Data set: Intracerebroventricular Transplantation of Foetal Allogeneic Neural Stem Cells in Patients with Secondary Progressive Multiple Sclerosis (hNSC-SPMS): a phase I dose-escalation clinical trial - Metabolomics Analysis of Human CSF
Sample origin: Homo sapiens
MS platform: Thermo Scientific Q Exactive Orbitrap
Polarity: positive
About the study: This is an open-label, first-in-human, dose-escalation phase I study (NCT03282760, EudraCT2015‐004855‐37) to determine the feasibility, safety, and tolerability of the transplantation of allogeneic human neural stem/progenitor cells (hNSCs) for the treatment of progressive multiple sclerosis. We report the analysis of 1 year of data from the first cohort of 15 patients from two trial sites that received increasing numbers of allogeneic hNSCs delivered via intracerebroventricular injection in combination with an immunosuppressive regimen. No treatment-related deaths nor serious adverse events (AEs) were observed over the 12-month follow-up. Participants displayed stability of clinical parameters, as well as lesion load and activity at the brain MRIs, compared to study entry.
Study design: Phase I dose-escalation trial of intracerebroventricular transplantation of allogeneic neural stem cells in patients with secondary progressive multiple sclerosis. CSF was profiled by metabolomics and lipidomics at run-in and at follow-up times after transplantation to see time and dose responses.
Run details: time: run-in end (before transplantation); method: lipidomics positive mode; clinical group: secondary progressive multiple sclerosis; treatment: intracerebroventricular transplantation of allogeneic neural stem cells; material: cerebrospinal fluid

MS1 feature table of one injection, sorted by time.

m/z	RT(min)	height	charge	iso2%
597.1149	1.98	6.4e4	-	-
263.2366	2.00	2.9e5	-	-
471.0597	2.00	1.3e5	-	-
491.1253	2.00	1.2e5	-	-
419.0848	2.00	7.1e4	-	-
589.3275	2.02	1.8e5	-	-
695.0938	2.02	1.6e5	-	-
595.1368	2.02	1.3e5	-	-
245.2262	2.02	8.5e4	-	-
479.3196	2.02	6.8e4	-	-
354.2846	2.04	9.7e4	-	-
485.2734	2.04	4.8e4	-	-
643.2107	2.06	2.8e5	1	-
653.1195	2.06	1.6e5	-	-
392.1083	2.06	1.1e5	-	-
496.4207	2.06	5.0e4	-	-
158.0123	2.06	4.6e4	-	-
563.0899	2.08	2.5e5	1	-
159.0327	2.08	9.9e4	-	-
452.3939	2.08	7.5e4	-	-
146.1537	2.08	3.6e4	-	-
387.3098	2.10	2.6e5	-	-
427.3030	2.10	1.2e5	-	-
319.2995	2.14	1.2e5	-	-
140.9854	2.14	4.2e4	-	-
370.8981	2.16	2.4e5	1	-
554.5342	2.16	2.4e5	-	-
449.3364	2.16	1.9e5	-	-
265.0180	2.16	1.6e5	-	-
267.9977	2.16	1.4e5	-	-
563.1651	2.16	1.3e5	-	-
597.1142	2.16	1.3e5	-	-
612.2167	2.16	1.2e5	-	-
221.0843	2.16	1.0e5	-	-
323.0058	2.16	1.0e5	-	-
148.0650	2.16	8.9e4	-	-
611.2394	2.16	8.0e4	-	-
289.0760	2.16	5.6e4	-	-
239.2365	2.18	1.3e5	-	-
579.1947	2.18	1.2e5	-	-
610.2382	2.18	1.1e5	-	-
659.2871	2.18	9.9e4	-	-
327.0568	2.18	7.6e4	-	-
301.0658	2.18	7.3e4	-	-
619.1405	2.18	7.0e4	-	-
475.0023	2.20	2.9e5	-	-
638.1266	2.20	2.9e5	-	-
265.2524	2.20	2.7e5	-	-
613.1442	2.20	2.7e5	-	-
371.3153	2.20	2.4e5	-	-
304.2610	2.20	2.3e5	-	-
369.2401	2.20	2.1e5	-	-
507.0653	2.20	2.0e5	-	-
435.2567	2.20	1.8e5	-	-
655.1941	2.20	1.8e5	-	-
348.3101	2.20	1.8e5	-	-
423.2139	2.20	1.7e5	-	-
441.2251	2.20	1.7e5	-	-
483.2711	2.20	1.3e5	-	-
743.5494	2.20	1.3e5	-	-
381.1667	2.20	1.1e5	-	-
266.9895	2.20	1.0e5	-	-
435.2687	2.20	9.1e4	-	-
572.1489	2.20	8.2e4	-	-
473.3325	2.20	8.0e4	-	-
299.2946	2.20	6.5e4	-	-
247.2418	2.22	9.8e4	-	-
695.0943	2.24	2.2e5	-	-
696.0971	2.24	1.9e5	1	-
400.9838	2.24	6.3e4	-	-
644.1879	2.26	1.5e5	-	-
535.1995	2.29	2.5e5	-	-
238.0779	2.29	2.3e5	-	-
228.1957	2.29	1.9e5	-	-
522.2045	2.29	1.9e5	-	-
181.0710	2.29	1.8e5	-	-
545.0798	2.29	1.8e5	-	-
239.0760	2.29	1.7e5	-	-
163.0603	2.29	1.3e5	-	-
521.1173	2.29	1.2e5	-	-
379.2818	2.29	9.6e4	-	-
321.3152	2.29	7.9e4	-	-
408.3089	2.29	7.9e4	-	-
444.3800	2.29	7.9e4	-	-
598.1147	2.29	5.5e4	-	-
360.0272	2.33	2.7e5	-	-
947.2347	2.33	2.3e5	1	59
462.1468	2.33	2.0e5	-	-
433.0470	2.33	2.0e5	-	-
567.1171	2.33	2.0e5	-	-
344.9763	2.33	1.8e5	-	-
491.1252	2.33	1.7e5	-	-
709.1449	2.33	1.5e5	1	-
433.0655	2.33	1.4e5	-	-
627.1620	2.33	1.3e5	-	-
343.0137	2.33	8.0e4	-	-
308.2943	2.33	5.6e4	-	-
271.2265	2.33	5.0e4	-	-
605.1776	2.35	2.8e5	1	46
561.0982	2.35	2.7e5	1	-
683.2348	2.35	2.3e5	-	-
432.0684	2.35	2.1e5	-	-
475.1850	2.35	2.1e5	-	-
361.0246	2.35	1.8e5	-	-
382.0436	2.35	1.7e5	-	-
419.0853	2.35	1.4e5	-	-
419.3154	2.35	1.2e5	-	-
324.9858	2.35	1.2e5	-	-
433.0838	2.35	1.1e5	-	-
616.1207	2.35	1.1e5	-	-
655.1031	2.35	1.1e5	-	-
361.0071	2.35	9.4e4	-	-
342.9973	2.35	6.8e4	-	-
655.1315	2.37	2.7e5	1	41
415.3409	2.37	1.3e5	-	-
684.2572	2.37	1.1e5	-	-
508.1572	2.37	6.4e4	-	-
610.1818	2.37	5.1e4	-	-
139.9876	2.37	4.0e4	-	-
334.3103	2.39	1.4e5	-	-
698.2730	2.39	1.2e5	-	-
239.1488	2.41	5.6e4	-	-
457.2836	2.45	1.2e5	-	-
718.2075	2.45	1.1e5	-	-
397.2713	2.45	1.0e5	-	-
463.2866	2.45	7.8e4	-	-
376.3419	2.45	5.9e4	-	-
583.2062	2.47	6.0e4	-	-
596.2234	2.49	1.9e5	1	-
523.1335	2.49	1.9e5	-	-
447.3466	2.49	1.5e5	1	-
589.1214	2.49	1.4e5	-	-
619.0972	2.49	6.9e4	-	-
655.1676	2.49	6.8e4	-	-
269.2475	2.49	3.5e4	-	-
651.1019	2.51	1.9e5	1	-
579.1961	2.51	1.7e5	1	-
491.0347	2.51	1.6e5	1	-
507.0663	2.51	1.6e5	1	-
507.1568	2.51	1.5e5	-	-
719.2290	2.51	1.4e5	1	-
658.2049	2.51	9.5e4	-	-
319.2995	2.51	8.3e4	-	-
563.1644	2.51	6.5e4	-	-
562.1292	2.51	5.5e4	-	-
506.1057	2.51	5.4e4	-	-
450.0965	2.51	4.5e4	-	-
429.2400	2.53	1.5e5	1	-
840.1557	2.53	8.9e4	1	44
700.2535	2.53	8.8e4	-	-
803.5422	2.53	7.3e4	-	-
639.1611	2.53	5.7e4	-	-
454.2925	2.53	5.7e4	-	-
687.1852	2.56	2.5e5	1	-
651.1444	2.56	1.3e5	-	-
912.1962	2.56	1.3e5	-	-
261.1484	2.56	1.0e5	-	-
652.1456	2.56	9.4e4	-	-
772.2903	2.56	8.3e4	-	-
436.3421	2.56	8.2e4	-	-
492.4049	2.56	6.4e4	-	-
259.1904	2.56	5.4e4	-	-
729.1500	2.56	5.2e4	-	-
482.4054	2.56	3.7e4	-	-
703.5746	2.58	9.2e4	-	-
673.1138	2.58	6.9e4	1	-
953.2223	2.58	5.8e4	1	63
508.1897	2.60	5.3e4	-	-
522.1181	2.60	3.5e4	-	-
187.1442	2.60	3.2e4	-	-
154.0975	2.62	2.2e4	-	-
790.2470	2.64	1.7e5	1	-
669.1540	2.64	1.4e5	1	48
312.3259	2.64	6.5e4	-	-
521.1835	2.64	3.2e4	-	-
247.1666	2.64	3.1e4	-	-
337.0750	2.64	2.4e4	-	-
210.1062	2.64	2.4e4	-	-
360.3236	2.66	2.8e5	1	-
321.3152	2.66	1.3e5	-	-
647.1648	2.66	9.8e4	1	-
758.5693	2.66	8.8e4	-	-
782.5688	2.66	6.4e4	-	-
632.1924	2.68	1.4e5	1	-
741.1947	2.68	1.4e5	1	-
804.2643	2.68	7.2e4	-	-
670.2426	2.68	4.8e4	1	-
634.1496	2.68	3.4e4	-	-
255.2319	2.68	2.7e4	-	-
419.3154	2.70	1.5e5	1	-
780.1898	2.70	1.5e5	-	-
797.1608	2.70	1.2e5	1	60
368.4250	2.70	5.7e4	-	-
412.0937	2.70	2.9e4	-	-
344.9850	2.70	2.4e4	-	-
331.1061	2.70	2.4e4	-	-
399.3467	2.70	2.3e4	-	-
854.2288	2.73	9.4e4	-	-
441.2966	2.73	2.9e4	-	-
614.1633	2.75	6.1e4	-	-
173.1285	2.75	5.3e4	-	-
185.1286	2.75	2.4e4	-	-
760.5846	2.77	2.0e5	-	-
366.3732	2.77	1.1e5	1	-
745.1530	2.77	1.1e5	1	58
803.2062	2.77	8.5e4	1	61
262.9817	2.77	4.6e4	-	-
433.3314	2.77	4.5e4	-	-
583.2073	2.77	2.7e4	-	-
186.1489	2.77	2.0e4	-	-
406.1381	2.77	1.9e4	-	-
711.4940	2.79	1.7e5	1	-
767.1352	2.79	5.4e4	1	72
670.4675	2.79	4.2e4	-	-
468.3897	2.81	2.1e4	-	-
912.1968	2.83	1.6e5	1	76
953.2235	2.83	1.1e5	1	67
340.3577	2.83	4.0e4	-	-
469.3290	2.83	2.7e4	-	-
598.2001	2.83	2.1e4	-	-
447.3470	2.86	1.8e5	1	-
505.4002	2.86	4.0e4	-	-
425.3627	2.88	2.5e4	-	-
452.3948	2.88	1.8e4	-	-
685.1863	2.90	1.4e5	-	-
703.5748	2.90	1.3e5	1	-
686.1841	2.90	1.2e5	-	-
687.1837	2.90	9.1e4	1	-
146.1176	2.90	1.9e4	-	-
595.1368	2.92	2.4e5	1	39
721.5067	2.92	1.9e5	1	17
790.2476	2.92	1.8e5	1	53
707.1690	2.92	1.1e5	1	46
667.1764	2.92	1.1e5	-	-
831.2743	2.92	1.1e5	1	61
655.1944	2.92	9.0e4	1	39
563.0747	2.92	5.8e4	1	-
198.9892	2.92	2.6e4	-	-
664.4573	2.94	8.9e4	-	-
750.5585	2.94	6.5e4	1	-
732.5533	2.94	6.0e4	-	-
739.5256	2.94	5.4e4	-	-
244.1032	2.94	4.4e4	-	-
512.5039	2.94	3.6e4	-	-
203.0768	2.94	3.1e4	-	-
167.0486	2.94	2.9e4	-	-
166.0516	2.94	2.6e4	-	-
226.0593	2.94	2.4e4	-	-
200.0232	2.94	2.3e4	-	-
313.1435	2.94	2.0e4	-	-
459.2853	2.94	2.0e4	-	-
782.5690	2.97	1.3e5	1	-
326.0937	2.97	8.9e4	-	-
185.0858	2.97	3.9e4	-	-
328.0909	2.97	3.4e4	-	-
852.2290	2.99	2.2e5	1	65
758.5695	2.99	1.6e5	1	-
893.2567	2.99	1.5e5	1	68
817.1930	2.99	6.4e4	1	-
179.0765	2.99	5.5e4	-	-
394.3461	2.99	4.4e4	-	-
303.1140	2.99	3.9e4	-	-
163.0635	2.99	2.2e4	-	-
237.0647	2.99	2.1e4	-	-
271.2268	2.99	2.0e4	-	-
227.0563	2.99	1.9e4	-	-
998.2887	3.01	1.4e5	1	88
1039.3155	3.01	1.4e5	1	95
784.5841	3.01	5.3e4	-	-
158.0490	3.01	5.0e4	-	-
176.9832	3.01	4.3e4	-	-
261.1550	3.01	4.1e4	-	-
261.1204	3.01	3.2e4	-	-
300.0243	3.01	2.2e4	-	-
211.0994	3.01	1.9e4	-	-
156.1021	3.01	1.6e4	-	-
221.1235	3.03	2.5e5	1	14
199.9991	3.03	1.5e5	-	-
279.1481	3.03	1.4e5	-	-
361.1022	3.03	1.4e5	-	-
204.1139	3.03	1.3e5	-	-
347.1215	3.03	7.2e4	-	-
241.0360	3.03	6.4e4	-	-
237.1011	3.03	6.3e4	-	-
221.0872	3.03	5.1e4	-	-
216.0909	3.03	3.7e4	-	-
244.1145	3.03	2.8e4	-	-
227.1060	3.03	2.8e4	-	-
162.0666	3.03	2.3e4	-	-
228.0829	3.03	2.2e4	-	-
183.0117	3.03	2.2e4	-	-
377.0798	3.03	2.2e4	-	-
265.1681	3.05	9.8e4	-	-
263.1342	3.05	7.2e4	-	-
140.9858	3.05	3.7e4	-	-
260.0808	3.05	3.6e4	-	-
322.9900	3.05	3.4e4	-	-
284.0466	3.05	3.1e4	-	-
160.0168	3.05	2.9e4	-	-
180.9785	3.05	2.9e4	-	-
319.0917	3.05	2.8e4	-	-
325.0234	3.05	2.7e4	-	-
219.1269	3.05	2.7e4	-	-
305.1102	3.05	2.6e4	-	-
222.0051	3.05	2.6e4	-	-
206.0276	3.05	2.5e4	-	-
519.3436	3.05	1.7e4	-	-
264.1721	3.07	1.1e5	-	-
303.0777	3.07	8.8e4	1	-
1114.3355	3.07	8.4e4	-	-
810.6004	3.07	8.2e4	-	-
786.6007	3.07	7.1e4	1	-
201.0973	3.07	4.2e4	-	-
383.0475	3.07	3.6e4	-	-
199.0756	3.07	3.2e4	-	-
202.1290	3.07	2.8e4	-	-
220.0278	3.07	1.8e4	-	-
319.0554	3.10	8.1e4	-	-
367.0703	3.10	6.0e4	1	-
195.0542	3.10	3.1e4	-	-
327.0951	3.10	2.9e4	-	-
321.0802	3.10	2.5e4	-	-
353.2666	3.10	2.2e4	-	-
240.9865	3.10	2.1e4	-	-
246.1439	3.10	1.9e4	-	-
345.1247	3.12	2.5e5	1	-
219.0302	3.12	1.1e5	-	-
247.1140	3.12	4.9e4	-	-
219.1443	3.12	2.5e4	-	-
285.0665	3.12	2.5e4	-	-
187.0565	3.12	2.2e4	-	-
186.0857	3.12	2.1e4	-	-
277.0083	3.12	2.0e4	-	-
341.0016	3.12	1.9e4	-	-
282.0136	3.12	1.8e4	-	-
258.1380	3.14	2.9e4	-	-
161.0408	3.14	2.4e4	-	-
305.0750	3.14	2.3e4	-	-
610.1843	3.14	2.1e4	-	-
179.0478	3.14	1.8e4	-	-
204.0525	3.14	1.5e4	-	-
260.1170	3.16	2.9e5	-	-
199.0013	3.16	9.6e4	-	-
158.0127	3.16	8.8e4	-	-
342.0713	3.16	6.7e4	-	-
301.0449	3.16	6.0e4	-	-
788.6157	3.16	4.6e4	-	-
184.0569	3.16	4.2e4	-	-
362.1043	3.16	3.2e4	-	-
158.9725	3.16	2.7e4	-	-
198.0802	3.16	1.8e4	-	-
222.0925	3.16	1.8e4	-	-
242.1238	3.16	1.8e4	-	-
297.2427	3.16	1.7e4	-	-
523.0981	3.16	1.7e4	-	-
175.9854	3.16	1.6e4	-	-
363.0988	3.16	1.6e4	-	-
364.0765	3.16	1.6e4	-	-
721.5069	3.18	2.7e5	1	12
177.0436	3.18	1.6e5	-	-
750.5585	3.18	1.0e5	1	-
680.4806	3.18	7.5e4	1	-
200.9968	3.18	3.7e4	-	-
258.9977	3.18	2.5e4	-	-
201.1085	3.18	2.3e4	-	-
153.1024	3.18	2.0e4	-	-
217.0750	3.18	1.7e4	-	-
285.2425	3.18	1.5e4	-	-
260.1535	3.21	5.6e4	-	-
177.0799	3.21	5.1e4	-	-
764.5739	3.21	4.2e4	-	-
346.1012	3.21	2.2e4	-	-
361.0775	3.21	2.1e4	-	-
280.1513	3.21	2.0e4	-	-
416.0367	3.21	1.8e4	-	-
218.1066	3.23	8.7e4	-	-
512.5042	3.23	5.7e4	-	-
277.1689	3.23	2.9e4	-	-
303.0526	3.23	2.3e4	-	-
224.0979	3.23	2.0e4	-	-
197.1287	3.23	1.8e4	-	-
203.0880	3.25	1.5e5	-	-
218.0702	3.25	1.1e5	-	-
550.6289	3.25	1.1e5	1	-
175.0643	3.25	7.3e4	-	-
183.0617	3.25	5.5e4	-	-
241.1228	3.25	3.3e4	-	-
381.2977	3.25	1.8e4	-	-
220.0946	3.27	6.4e4	-	-
551.5034	3.27	3.9e4	-	-
239.1260	3.27	3.5e4	-	-
205.0672	3.27	2.4e4	-	-
180.0453	3.27	1.8e4	-	-
265.1751	3.27	1.6e4	-	-
263.1453	3.29	9.8e4	-	-
345.0997	3.29	6.1e4	-	-
205.0858	3.29	3.8e4	-	-
601.4871	3.29	3.3e4	-	-
279.1118	3.29	2.9e4	-	-
200.0344	3.29	2.4e4	-	-
